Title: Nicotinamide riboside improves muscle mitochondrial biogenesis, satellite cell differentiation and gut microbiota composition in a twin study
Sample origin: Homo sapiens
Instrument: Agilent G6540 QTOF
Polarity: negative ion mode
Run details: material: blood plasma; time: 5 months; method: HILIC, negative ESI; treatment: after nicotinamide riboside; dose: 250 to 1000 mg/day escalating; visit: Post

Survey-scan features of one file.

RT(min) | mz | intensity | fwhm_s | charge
9.93 | 412.989 | 1.3e3 | 9 | -
9.95 | 256.988 | 1.3e3 | 9 | -
10.00 | 302.988 | 1.3e3 | 19 | -
10.00 | 660.999 | 1.2e3 | 35 | -
10.02 | 763.001 | 1.2e3 | 15 | -
10.03 | 342.985 | 1.6e3 | 5 | -
10.03 | 537.000 | 1.2e3 | 7 | -
10.06 | 680.999 | 1.2e3 | 42 | -
10.09 | 230.988 | 1.2e3 | 51 | -
10.11 | 402.987 | 1.3e3 | 6 | -
10.11 | 382.999 | 1.3e3 | 13 | -
10.12 | 438.991 | 1.4e3 | 4 | -
10.12 | 656.999 | 1.2e3 | 29 | -
10.13 | 408.991 | 1.4e3 | 32 | -
10.14 | 226.990 | 1.5e3 | 14 | -
10.14 | 468.989 | 1.3e3 | 12 | -
10.16 | 256.986 | 1.3e3 | 15 | -
10.18 | 540.990 | 1.2e3 | 18 | -
10.20 | 507.001 | 1.1e3 | 6 | -
10.22 | 376.990 | 1.5e3 | 20 | -
10.22 | 508.991 | 1.3e3 | 29 | -
10.22 | 354.990 | 1.3e3 | 18 | -
10.23 | 458.990 | 1.4e3 | 31 | -
10.23 | 336.990 | 1.4e3 | 15 | -
10.23 | 342.987 | 1.2e3 | 17 | -
10.25 | 494.978 | 1.4e3 | 5 | -
10.25 | 338.989 | 1.4e3 | 6 | -
10.25 | 770.999 | 1.2e3 | 10 | -
10.26 | 352.989 | 1.2e3 | 15 | -
10.27 | 372.990 | 1.5e3 | 11 | -
10.27 | 178.958 | 1.4e3 | 31 | -
10.27 | 180.988 | 1.3e3 | 23 | -
10.28 | 368.986 | 1.4e3 | 21 | -
10.31 | 180.974 | 1.6e3 | 24 | -
10.32 | 426.987 | 1.4e3 | 6 | -
10.33 | 230.986 | 1.5e3 | 7 | -
10.34 | 344.986 | 1.5e3 | 14 | -
10.34 | 280.986 | 1.5e3 | 6 | -
10.35 | 318.987 | 1.6e3 | 23 | -
10.35 | 450.990 | 1.6e3 | 17 | -
10.35 | 594.991 | 1.2e3 | 50 | -
10.35 | 701.004 | 1.2e3 | 5 | -
10.36 | 695.000 | 1.2e3 | 3 | -
10.36 | 562.987 | 1.2e3 | 4 | -
10.37 | 338.999 | 1.6e3 | 8 | -
10.38 | 386.988 | 1.4e3 | 13 | -
10.39 | 180.989 | 1.5e3 | 6 | -
10.39 | 230.990 | 1.4e3 | 6 | -
10.39 | 478.999 | 1.2e3 | 6 | -
10.40 | 605.001 | 1.2e3 | 7 | -
10.42 | 418.991 | 1.5e3 | 43 | -
10.42 | 494.985 | 1.3e3 | 21 | -
10.42 | 302.988 | 1.3e3 | 21 | -
10.43 | 476.987 | 1.2e3 | 8 | -
10.45 | 368.990 | 1.4e3 | 11 | -
10.45 | 256.987 | 1.2e3 | 13 | -
10.46 | 468.988 | 1.2e3 | 6 | -
10.47 | 389.000 | 1.4e3 | 9 | -
10.47 | 486.990 | 1.3e3 | 4 | -
10.47 | 230.985 | 1.2e3 | 4 | -
10.49 | 438.999 | 1.3e3 | 7 | -
10.52 | 613.001 | 1.2e3 | 23 | -
10.52 | 206.974 | 1.2e3 | 18 | -
10.53 | 292.988 | 1.2e3 | 29 | -
10.54 | 638.984 | 1.2e3 | 3 | -
10.55 | 394.983 | 1.5e3 | 34 | -
10.55 | 537.001 | 1.4e3 | 9 | -
10.56 | 376.986 | 1.7e3 | 6 | -
10.56 | 444.983 | 1.5e3 | 32 | -
10.56 | 354.987 | 1.3e3 | 10 | -
10.56 | 230.956 | 1.3e3 | 10 | -
10.57 | 569.003 | 1.2e3 | 6 | -
10.58 | 230.989 | 1.6e3 | 9 | -
10.58 | 240.990 | 1.4e3 | 18 | -
10.59 | 406.989 | 1.5e3 | 6 | -
10.61 | 402.991 | 1.2e3 | 6 | -
10.61 | 436.991 | 1.2e3 | 15 | -
10.63 | 154.975 | 1.6e3 | 31 | -
10.63 | 414.990 | 1.3e3 | 17 | -
10.65 | 594.984 | 1.2e3 | 10 | -
10.65 | 336.988 | 1.1e3 | 16 | -
10.67 | 474.989 | 1.2e3 | 18 | -
10.68 | 376.985 | 1.4e3 | 6 | -
10.68 | 180.988 | 1.3e3 | 9 | -
10.68 | 500.991 | 1.2e3 | 24 | -
10.71 | 894.954 | 1.3e3 | 6 | -
10.72 | 304.988 | 1.2e3 | 5 | -
10.79 | 274.987 | 1.2e3 | 4 | -
10.80 | 412.988 | 1.4e3 | 9 | -
10.81 | 442.987 | 1.2e3 | 4 | -
10.82 | 529.000 | 1.3e3 | 4 | -
10.82 | 468.988 | 1.3e3 | 7 | -
10.82 | 448.990 | 1.2e3 | 24 | -
10.83 | 378.990 | 1.4e3 | 10 | -
10.83 | 696.999 | 1.3e3 | 10 | -
10.83 | 663.000 | 1.2e3 | 54 | -
10.84 | 580.989 | 1.4e3 | 9 | -
10.85 | 418.989 | 1.7e3 | 7 | -
10.85 | 502.991 | 1.4e3 | 13 | -
10.85 | 734.999 | 1.2e3 | 12 | -
10.86 | 861.005 | 1.3e3 | 9 | -
10.87 | 466.991 | 1.5e3 | 8 | -
10.87 | 799.000 | 1.2e3 | 17 | -
10.89 | 464.989 | 1.5e3 | 4 | -
10.90 | 240.990 | 1.6e3 | 7 | -
10.90 | 404.989 | 1.4e3 | 7 | -
10.92 | 944.987 | 1.2e3 | 12 | -
10.94 | 638.999 | 1.5e3 | 10 | -
10.94 | 807.004 | 1.4e3 | 10 | -
10.94 | 849.004 | 1.2e3 | 7 | -
10.96 | 803.006 | 1.4e3 | 9 | -
10.97 | 823.006 | 1.4e3 | 2 | -
10.97 | 640.999 | 1.4e3 | 6 | -
10.97 | 1015.006 | 1.2e3 | 11 | -
10.98 | 334.989 | 1.6e3 | 15 | -
10.98 | 827.004 | 1.4e3 | 6 | -
10.99 | 951.005 | 1.3e3 | 17 | -
11.00 | 935.004 | 1.5e3 | 17 | -
11.00 | 236.981 | 1.5e3 | 8 | -
11.01 | 827.000 | 1.7e3 | 24 | -
11.01 | 789.003 | 1.4e3 | 17 | -
11.02 | 933.003 | 1.5e3 | 81 | -
11.02 | 723.000 | 1.4e3 | 18 | -
11.02 | 989.002 | 1.2e3 | 18 | -
11.02 | 252.986 | 1.2e3 | 7 | -
11.03 | 963.004 | 1.3e3 | 26 | -
11.03 | 298.991 | 1.3e3 | 4 | -
11.03 | 977.014 | 1.1e3 | 10 | -
11.04 | 242.989 | 1.6e3 | 23 | -
11.04 | 222.999 | 1.3e3 | 22 | -
11.04 | 793.001 | 1.3e3 | 19 | -
11.05 | 763.000 | 1.4e3 | 20 | -
11.05 | 837.008 | 1.2e3 | 5 | -
11.06 | 278.991 | 1.7e3 | 9 | -
11.06 | 362.990 | 1.6e3 | 18 | -
11.06 | 869.003 | 1.6e3 | 10 | -
11.06 | 941.015 | 1.2e3 | 4 | -
11.07 | 915.003 | 1.6e3 | 92 | -
11.07 | 671.004 | 1.5e3 | 4 | -
11.07 | 943.008 | 1.2e3 | 5 | -
11.08 | 841.000 | 1.6e3 | 28 | -
11.08 | 283.001 | 1.3e3 | 7 | -
11.09 | 252.988 | 1.6e3 | 10 | -
11.10 | 909.010 | 1.2e3 | 9 | -
11.11 | 1023.005 | 1.3e3 | 39 | -
11.12 | 835.001 | 1.5e3 | 59 | -
11.12 | 925.004 | 1.4e3 | 22 | -
11.12 | 921.004 | 1.4e3 | 28 | -
11.13 | 236.985 | 1.7e3 | 9 | -
11.13 | 887.002 | 1.6e3 | 35 | -
11.13 | 1055.005 | 1.2e3 | 29 | -
11.14 | 971.008 | 1.2e3 | 21 | -
11.16 | 579.002 | 1.7e3 | 4 | -
11.16 | 1085.004 | 1.6e3 | 21 | -
11.16 | 1011.003 | 1.3e3 | 24 | -
11.16 | 959.002 | 1.2e3 | 15 | -
11.17 | 320.990 | 1.5e3 | 6 | -
11.18 | 865.006 | 1.6e3 | 22 | -
11.18 | 765.004 | 1.5e3 | 7 | -
11.18 | 931.002 | 1.4e3 | 41 | -
11.18 | 1057.005 | 1.4e3 | 31 | -
11.18 | 983.002 | 1.4e3 | 25 | -
11.20 | 889.001 | 1.6e3 | 67 | -
11.21 | 236.980 | 1.5e3 | 7 | -
11.22 | 877.004 | 1.4e3 | 33 | -
11.22 | 899.003 | 1.3e3 | 34 | -
11.23 | 861.001 | 1.7e3 | 33 | -
11.23 | 232.988 | 1.2e3 | 4 | -
11.24 | 953.004 | 1.5e3 | 53 | -
11.24 | 985.004 | 1.2e3 | 63 | -
11.25 | 896.999 | 1.4e3 | 32 | -
11.25 | 234.987 | 1.2e3 | 14 | -
11.25 | 902.999 | 1.2e3 | 7 | -
11.26 | 853.004 | 1.5e3 | 24 | -
11.26 | 927.004 | 1.4e3 | 56 | -
11.26 | 959.011 | 1.4e3 | 7 | -
11.26 | 1021.003 | 1.3e3 | 90 | -
11.26 | 1017.006 | 1.2e3 | 24 | -
11.27 | 762.999 | 1.7e3 | 26 | -
11.27 | 330.991 | 1.6e3 | 4 | -
11.27 | 901.002 | 1.5e3 | 73 | -
11.27 | 859.002 | 1.5e3 | 31 | -
11.28 | 893.002 | 1.5e3 | 63 | -
11.29 | 182.990 | 1.3e3 | 65 | -
11.30 | 929.003 | 1.5e3 | 44 | -
11.30 | 206.989 | 1.2e3 | 29 | -
11.31 | 266.990 | 1.4e3 | 20 | -
11.32 | 815.000 | 1.6e3 | 48 | -
11.33 | 963.004 | 1.4e3 | 37 | -
11.33 | 921.001 | 1.3e3 | 13 | -
11.34 | 919.002 | 1.6e3 | 51 | -
11.34 | 211.000 | 1.3e3 | 10 | -
11.34 | 1107.010 | 1.2e3 | 32 | -
11.34 | 1063.005 | 1.2e3 | 67 | -
11.35 | 236.984 | 1.5e3 | 14 | -
11.37 | 903.004 | 1.6e3 | 38 | -
11.37 | 252.985 | 1.5e3 | 25 | -
11.37 | 1075.007 | 1.2e3 | 73 | -
11.38 | 973.002 | 1.3e3 | 57 | -
11.38 | 1007.008 | 1.3e3 | 37 | -
